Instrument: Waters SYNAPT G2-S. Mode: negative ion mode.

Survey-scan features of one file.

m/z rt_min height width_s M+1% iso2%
456.899 0.17 5.0e2 17 - -
360.914 0.24 5.4e2 10 - -
360.912 0.32 5.9e2 35 - -
322.909 0.51 4.5e2 14 - -
456.899 0.60 4.9e2 5 - -
184.876 0.64 1.8e3 4 - -
186.874 0.64 9.3e2 8 - -
259.011 0.65 3.1e3 5 - -
241.011 0.65 1.6e3 5 - -
333.059 0.65 1.6e3 4 - -
92.928 0.65 8.1e2 3 - -
258.039 0.65 5.7e2 6 - -
156.895 0.65 5.0e2 5 - -
300.048 0.67 3.6e3 8 - -
146.867 0.67 2.8e3 4 - -
144.870 0.67 2.7e3 4 - -
193.816 0.67 1.5e3 4 - -
280.988 0.67 1.2e3 4 - -
96.970 0.67 9.4e2 6 - -
179.842 0.67 9.3e2 4 - -
196.811 0.67 5.1e2 4 - -
228.964 0.67 4.4e2 4 - -
201.802 0.69 3.8e3 5 - -
171.006 0.69 3.3e3 10 - -
259.022 0.69 1.7e3 9 - -
211.001 0.69 1.4e3 5 - -
141.868 0.69 6.9e2 4 - -
289.033 0.69 6.7e2 6 - -
198.808 0.69 6.4e2 4 - -
167.998 0.69 6.3e2 4 - -
200.805 0.69 5.0e2 4 - -
124.992 0.71 3.2e3 7 - -
287.053 0.71 1.5e3 8 - -
433.113 0.72 3.6e3 5 - -
558.980 0.72 3.5e3 6 - -
87.009 0.72 3.4e3 5 - -
227.023 0.72 3.3e3 5 - -
106.981 0.72 2.8e3 5 - -
324.093 0.72 2.8e3 6 - -
214.048 0.72 2.7e3 8 - -
181.029 0.72 2.4e3 5 - -
462.091 0.72 2.3e3 3 - -
122.976 0.72 1.7e3 3 - -
212.024 0.72 1.7e3 7 - -
665.170 0.72 1.6e3 3 - -
170.046 0.72 1.4e3 8 - -
182.013 0.72 1.4e3 7 - -
284.044 0.72 1.1e3 7 - -
301.044 0.72 8.1e2 3 - -
94.981 0.72 7.6e2 3 - -
155.002 0.72 6.8e2 4 - -
140.987 0.72 6.5e2 3 - -
236.077 0.72 6.3e2 7 - -
189.036 0.72 4.8e2 3 - -
254.034 0.74 4.2e3 5 - -
337.076 0.74 3.9e3 5 - -
240.018 0.74 3.8e3 6 - -
235.039 0.74 2.9e3 6 - -
177.041 0.74 2.7e3 5 - -
226.038 0.74 2.7e3 5 - -
290.088 0.74 2.6e3 6 - -
418.111 0.74 2.6e3 5 - -
224.023 0.74 2.4e3 6 - -
165.040 0.74 2.3e3 4 - -
80.965 0.74 2.3e3 7 - -
129.019 0.74 2.1e3 7 - -
75.009 0.74 2.0e3 5 - -
225.055 0.74 2.0e3 7 - -
503.118 0.74 2.0e3 7 - -
242.079 0.74 1.8e3 5 - -
403.044 0.74 1.6e3 5 - -
185.057 0.74 1.6e3 6 - -
543.013 0.74 1.5e3 6 - -
193.035 0.74 1.4e3 7 - -
101.025 0.74 1.2e3 8 - -
136.008 0.74 1.1e3 4 - -
119.035 0.74 1.1e3 8 - -
208.028 0.74 1.1e3 6 - -
220.082 0.74 9.3e2 8 - -
179.056 0.77 3.3e3 5 - -
175.025 0.77 3.0e3 6 - -
466.122 0.77 2.9e3 5 - -
377.085 0.77 2.2e3 5 - -
282.027 0.77 2.2e3 7 - -
252.016 0.77 2.2e3 4 - -
149.046 0.77 1.6e3 5 - -
139.985 0.77 1.4e3 5 - -
436.106 0.77 1.4e3 5 - -
341.109 0.77 1.1e3 7 - -
222.991 0.77 9.6e2 6 - -
233.078 0.77 8.0e2 6 - -
96.960 0.77 7.8e2 6 - -
470.151 0.77 7.5e2 7 - -
159.031 0.77 6.5e2 6 - -
276.073 0.77 5.4e2 7 - -
206.997 0.79 4.2e3 5 - -
188.056 0.79 4.0e3 5 - -
286.977 0.79 3.9e3 6 - -
580.969 0.79 3.7e3 5 - -
279.038 0.79 3.6e3 7 - -
210.044 0.79 3.1e3 5 - -
174.041 0.79 2.6e3 5 - -
321.081 0.79 2.5e3 6 - -
182.045 0.79 2.4e3 4 - -
548.175 0.79 2.3e3 5 - -
251.076 0.79 2.2e3 5 - -
275.088 0.79 1.9e3 5 - -
858.986 0.79 1.8e3 4 - -
194.013 0.79 1.7e3 6 - -
221.064 0.79 1.5e3 5 - -
309.076 0.79 1.4e3 7 - -
309.108 0.79 1.3e3 4 - -
161.045 0.79 1.3e3 5 - -
132.030 0.79 1.3e3 8 - -
147.030 0.79 1.1e3 5 - -
257.064 0.79 1.1e3 5 - -
713.988 0.79 1.1e3 5 - -
202.072 0.79 1.1e3 5 - -
238.038 0.79 1.0e3 5 - -
71.014 0.79 9.3e2 7 - -
301.104 0.79 7.8e2 6 - -
160.062 0.79 7.6e2 4 - -
272.076 0.79 7.5e2 6 - -
130.051 0.79 7.2e2 7 - -
192.033 0.79 5.7e2 6 - -
85.029 0.79 5.2e2 6 - -
204.030 0.80 1.8e3 3 - -
411.074 0.80 1.1e3 5 - -
131.083 0.80 1.0e3 6 - -
142.051 0.80 9.4e2 6 - -
196.072 0.80 9.1e2 4 - -
245.065 0.80 8.5e2 4 - -
127.051 0.80 8.1e2 7 - -
231.049 0.80 7.2e2 4 - -
214.071 0.80 4.9e2 13 - -
155.047 0.80 4.7e2 5 - -
230.065 0.82 3.7e3 6 - -
240.049 0.82 3.3e3 5 - -
257.076 0.82 2.2e3 5 - -
145.062 0.82 2.1e3 9 - -
217.033 0.82 1.8e3 7 - -
118.051 0.82 1.6e3 8 - -
216.050 0.82 1.6e3 5 - -
187.109 0.82 9.0e2 7 - -
88.040 0.84 4.1e3 4 - -
234.038 0.84 3.7e3 5 - -
266.076 0.84 1.3e3 3 - -
111.020 0.84 1.3e3 13 - -
215.053 0.84 9.5e2 10 - -
184.059 0.85 2.7e3 7 - -
116.072 0.85 2.7e3 6 - -
216.031 0.85 2.5e3 6 - -
334.024 0.85 2.1e3 5 - -
148.044 0.85 1.8e3 6 - -
156.028 0.85 1.8e3 3 - -
252.045 0.85 6.1e2 8 - -
376.947 0.87 2.9e3 5 - -
428.960 0.87 2.7e3 5 - -
444.935 0.87 2.6e3 5 - -
308.960 0.87 2.5e3 5 - -
512.922 0.87 2.3e3 5 - -
596.882 0.87 2.1e3 5 - -
496.947 0.87 1.9e3 4 - -
528.895 0.87 1.9e3 5 - -
664.870 0.87 1.9e3 4 - -
580.908 0.87 1.6e3 5 - -
320.034 0.87 1.3e3 5 - -
460.909 0.87 1.3e3 5 - -
145.098 0.87 1.3e3 8 - -
680.842 0.87 1.2e3 4 - -
648.895 0.87 1.2e3 5 - -
832.791 0.87 1.2e3 4 - -
612.856 0.87 9.8e2 6 - -
392.921 0.87 9.6e2 4 - -
388.021 0.87 8.5e2 5 - -
352.004 0.87 8.4e2 5 - -
244.031 0.87 6.6e2 6 - -
240.973 0.87 6.4e2 9 - -
944.806 0.87 6.0e2 4 - -
102.957 0.87 5.8e2 12 - -
154.062 0.89 3.4e3 9 - -
196.947 0.89 1.6e3 7 - -
748.831 0.89 1.2e3 5 - -
884.804 0.89 1.2e3 6 - -
900.778 0.89 1.2e3 4 - -
816.814 0.89 1.2e3 6 - -
128.960 0.89 1.1e3 4 - -
1020.777 0.89 9.7e2 4 - -
213.085 0.89 8.6e2 7 - -
564.936 0.89 7.5e2 6 - -
1120.710 0.89 7.4e2 6 - -
176.044 0.89 7.0e2 7 - -
502.842 0.89 6.5e2 6 - -
724.869 0.89 5.8e2 6 - -
848.768 0.89 5.6e2 4 - -
606.868 0.89 5.4e2 6 - -
636.818 0.91 4.2e3 6 - -
688.831 0.91 3.8e3 6 - -
348.895 0.91 3.6e3 6 - -
568.831 0.91 3.5e3 6 - -
772.791 0.91 3.5e3 6 - -
704.805 0.91 3.4e3 6 - -
840.778 0.91 3.3e3 5 - -
788.764 0.91 3.1e3 5 - -
520.908 0.91 3.0e3 7 - -
756.818 0.91 2.7e3 5 - -
856.751 0.91 2.7e3 6 - -
924.738 0.91 2.7e3 5 - -
824.803 0.91 2.6e3 6 - -
908.764 0.91 2.5e3 5 - -
720.778 0.91 2.4e3 6 - -
500.843 0.91 2.4e3 6 - -
1060.715 0.91 2.3e3 5 - -
940.712 0.91 2.2e3 5 - -
976.750 0.91 2.2e3 5 - -
992.725 0.91 2.1e3 5 - -
672.857 0.91 2.1e3 6 - -
1076.686 0.91 2.1e3 5 - -
872.726 0.91 1.8e3 6 - -
280.907 0.91 1.8e3 4 - -
652.790 0.91 1.8e3 6 - -
892.790 0.91 1.7e3 5 - -
588.897 0.91 1.7e3 6 - -
1044.742 0.91 1.6e3 5 - -
1128.698 0.91 1.6e3 5 - -
584.805 0.91 1.3e3 6 - -
804.740 0.91 1.2e3 3 - -
432.856 0.91 1.1e3 6 - -
740.843 0.91 1.1e3 6 - -
706.803 0.91 1.0e3 4 - -
1024.672 0.91 1.0e3 5 - -
960.778 0.91 1.0e3 6 - -
774.791 0.91 8.5e2 5 - -
266.933 0.91 8.0e2 4 - -
1028.765 0.91 8.0e2 6 - -
958.732 0.91 8.0e2 5 - -
325.987 0.91 7.7e2 7 - -
516.818 0.91 7.4e2 5 - -
622.843 0.91 7.2e2 5 - -
1136.688 0.91 6.8e2 5 - -
826.801 0.91 6.6e2 5 - -
350.894 0.91 6.2e2 5 - -
538.882 0.91 6.1e2 5 - -
690.830 0.91 6.0e2 4 - -
290.948 0.91 5.9e2 5 - -
312.018 0.91 5.6e2 6 - -
78.035 0.91 5.6e2 11 - -
364.869 0.91 5.4e2 6 - -
190.012 0.92 1.8e3 12 - -
808.834 0.92 8.9e2 5 - -
876.817 0.92 7.3e2 5 - -
173.104 0.92 5.9e2 7 - -
306.919 0.92 5.8e2 8 - -
242.943 0.95 1.9e3 4 - -
130.967 0.95 1.1e3 4 - -
378.917 0.95 1.1e3 4 - -
238.931 0.95 7.4e2 10 - -
190.928 0.95 5.5e2 4 - -
122.025 0.97 3.2e3 16 9 -
218.983 0.97 9.1e2 8 - -
222.984 0.97 8.0e2 12 - -
269.021 0.99 6.5e2 8 - -
293.056 0.99 5.4e2 9 - -
178.880 1.00 7.7e2 5 - -
146.046 1.00 5.3e2 16 - -
180.878 1.00 4.6e2 5 - -
275.088 1.00 4.3e2 5 - -
124.008 1.02 3.6e3 11 - -
184.877 1.02 5.0e2 4 - -
267.038 1.04 1.5e3 7 - -
234.038 1.05 4.2e3 9 - -
236.020 1.05 8.5e2 7 - -
323.056 1.05 4.7e2 8 - -
223.032 1.05 4.5e2 6 - -
210.008 1.07 4.2e3 3 - -
257.114 1.07 4.1e3 3 - -
247.045 1.07 4.1e3 6 - -
260.022 1.07 3.9e3 3 - -
252.099 1.07 1.7e3 4 - -
282.005 1.07 1.5e3 3 - -
273.050 1.07 1.5e3 6 - -
174.041 1.07 9.9e2 3 - -
249.006 1.07 9.9e2 3 - -
275.032 1.07 9.2e2 3 - -
270.977 1.07 7.7e2 5 - -
321.082 1.07 7.4e2 6 - -
187.072 1.07 7.3e2 5 - -
290.088 1.07 7.1e2 4 - -
147.030 1.07 6.9e2 3 - -
297.071 1.07 6.0e2 3 - -
227.114 1.07 5.2e2 7 - -
308.036 1.07 5.2e2 6 - -
301.021 1.07 4.9e2 3 - -
196.023 1.07 4.4e2 6 - -
263.008 1.07 4.3e2 6 - -
309.046 1.09 3.0e3 5 - -
260.057 1.09 1.6e3 7 - -
280.045 1.09 1.3e3 7 - -
296.040 1.09 1.0e3 6 - -
133.015 1.09 1.0e3 12 - -
115.004 1.09 8.5e2 6 - -
227.017 1.09 8.3e2 6 - -
129.019 1.09 6.4e2 10 - -
355.076 1.09 5.6e2 11 - -
333.094 1.09 5.6e2 4 - -
222.008 1.09 4.5e2 7 - -
353.008 1.11 1.1e3 6 - -
188.056 1.11 9.2e2 5 - -
189.040 1.11 8.7e2 5 - -
208.984 1.11 6.9e2 5 - -
240.996 1.13 1.7e3 7 - -
308.983 1.13 1.5e3 4 - -
277.055 1.13 9.1e2 5 - -
299.136 1.13 6.3e2 6 - -
173.009 1.13 5.8e2 8 - -
441.087 1.13 5.7e2 5 - -
280.984 1.13 5.5e2 4 - -
417.076 1.13 4.9e2 6 - -
215.053 1.15 1.5e3 19 - -
134.047 1.17 9.5e2 6 - -
254.068 1.17 8.3e2 6 - -
379.034 1.17 5.3e2 5 - -
289.887 1.17 4.3e2 10 - -
333.031 1.19 2.7e3 6 - -
110.025 1.19 2.2e3 5 - -
311.049 1.19 1.5e3 6 - -
401.018 1.19 1.3e3 7 - -
152.035 1.19 9.4e2 5 - -
188.986 1.19 5.3e2 12 - -
369.090 1.19 5.2e2 5 - -
140.036 1.19 5.2e2 6 - -
279.038 1.20 7.1e2 8 - -
468.101 1.20 7.0e2 6 - -
396.137 1.20 5.5e2 4 - -
159.066 1.22 9.5e2 4 - -
379.085 1.22 5.6e2 13 - -
265.119 1.22 4.8e2 21 - -
248.054 1.24 3.6e3 6 11 -
202.049 1.24 3.1e3 5 - -
333.142 1.24 2.0e3 8 24 -
306.095 1.24 1.9e3 6 19 -
270.036 1.24 1.8e3 5 - -
383.122 1.24 1.8e3 4 - -
163.040 1.24 1.6e3 6 - -
292.079 1.24 1.4e3 7 14 -
405.104 1.24 1.3e3 4 - -
338.023 1.24 8.8e2 8 - -
238.025 1.24 7.7e2 5 - -
406.010 1.24 7.2e2 4 - -
119.050 1.24 6.6e2 5 - -
470.128 1.24 5.9e2 10 - -
310.026 1.24 4.4e2 9 - -
264.018 1.24 4.4e2 6 - -
343.994 1.25 5.8e2 19 - -
291.109 1.25 4.7e2 11 - -
282.082 1.25 4.4e2 10 - -
269.125 1.27 8.5e2 18 - -
291.106 1.27 6.1e2 17 - -
130.051 1.27 4.3e2 6 - -
206.989 1.29 9.4e2 6 - -
117.020 1.29 8.7e2 5 - -
139.001 1.29 7.2e2 6 - -
283.127 1.29 6.9e2 6 - -
256.080 1.29 5.4e2 6 - -
224.023 1.29 4.2e2 6 - -
242.101 1.32 2.2e3 21 - -
257.120 1.32 1.1e3 12 - -
279.995 1.32 1.1e3 16 31 -
194.049 1.32 1.0e3 8 - -
188.046 1.32 8.9e2 23 - -
360.067 1.32 4.5e2 5 - -
345.134 1.33 1.5e3 20 - -
487.125 1.33 1.1e3 21 - -
361.106 1.33 9.7e2 14 21 -
351.151 1.33 9.2e2 20 - -
277.084 1.33 6.7e2 15 - -
436.240 1.33 6.3e2 6 - -
230.012 1.33 5.6e2 20 - -
190.043 1.33 5.4e2 6 - -
430.222 1.33 5.1e2 14 - -
538.012 1.33 4.4e2 23 - -
640.201 1.35 5.1e2 6 - -
623.100 1.35 4.9e2 17 - -
392.091 1.39 9.0e2 10 - -
172.992 1.39 8.7e2 25 - -
204.981 1.39 8.6e2 8 - -
477.179 1.39 7.9e2 7 - -
324.104 1.39 7.0e2 6 - -
409.191 1.39 6.5e2 7 - -
103.040 1.40 3.7e3 9 - -
229.069 1.40 3.4e3 5 - -
171.028 1.40 2.1e3 6 - -
232.998 1.40 8.5e2 5 - -
318.087 1.40 7.6e2 10 - -
460.077 1.40 6.9e2 5 - -
307.002 1.40 6.3e2 4 - -
288.053 1.40 6.3e2 7 - -
164.058 1.40 5.9e2 8 - -
251.939 1.40 5.0e2 12 - -
148.063 1.40 4.2e2 9 - -
